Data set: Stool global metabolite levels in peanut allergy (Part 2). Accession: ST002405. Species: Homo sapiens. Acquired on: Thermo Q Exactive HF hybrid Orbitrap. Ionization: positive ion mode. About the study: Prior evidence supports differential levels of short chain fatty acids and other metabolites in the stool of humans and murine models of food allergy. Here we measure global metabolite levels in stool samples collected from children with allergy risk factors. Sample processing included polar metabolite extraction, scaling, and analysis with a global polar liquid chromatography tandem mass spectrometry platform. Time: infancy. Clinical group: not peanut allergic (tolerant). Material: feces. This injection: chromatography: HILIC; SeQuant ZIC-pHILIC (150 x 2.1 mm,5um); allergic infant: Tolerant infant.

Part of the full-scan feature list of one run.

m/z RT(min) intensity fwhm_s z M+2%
83.0611 0.16 1.6e6 11 1 -
171.1495 0.19 6.5e5 24 1 -
100.0763 0.22 2.2e6 18 1 -
72.0816 0.22 6.1e5 154 - -
114.0918 0.31 2.0e6 157 - -
80.0502 0.91 4.1e6 236 1 -
144.9824 1.54 1.4e6 159 - -
146.9806 1.56 5.7e5 154 - -
168.9463 1.79 6.5e5 141 - -
89.1080 1.83 1.1e6 154 - -
128.9538 2.41 2.4e6 151 1 -
135.1018 2.41 1.1e6 156 1 -
212.0953 2.71 4.2e6 149 1 2
171.1131 2.71 6.2e5 154 - -
371.3159 2.79 1.0e6 10 1 -
388.3428 2.79 6.4e5 11 1 -
174.1281 2.87 4.9e6 17 1 -
314.2695 2.89 9.2e6 16 1 -
316.2850 2.93 2.8e7 18 1 1
281.2479 2.93 1.7e7 18 1 1
295.2273 2.93 6.1e6 14 1 -
297.2429 2.93 5.7e6 16 1 -
279.2324 2.93 4.9e6 16 1 -
263.2374 2.93 3.1e6 14 1 -
328.2489 2.93 1.7e6 16 1 -
311.2224 2.93 1.4e6 16 1 -
259.1909 2.93 1.3e6 12 1 -
393.2862 2.93 1.1e6 12 1 -
293.2115 2.93 7.9e5 16 1 -
277.2171 2.93 5.8e5 16 1 -
330.2641 2.96 1.8e6 11 1 -
299.2585 2.96 1.0e6 14 1 -
272.2013 2.96 9.7e5 16 1 -
404.2073 2.99 1.8e7 15 1 2
387.1807 2.99 4.4e6 13 1 2
332.2799 2.99 1.5e6 15 1 -
334.2954 2.99 8.1e5 13 1 -
405.2101 3.02 1.7e6 13 1 5
317.2695 3.02 1.5e6 13 1 -
165.0915 3.02 7.0e5 20 - -
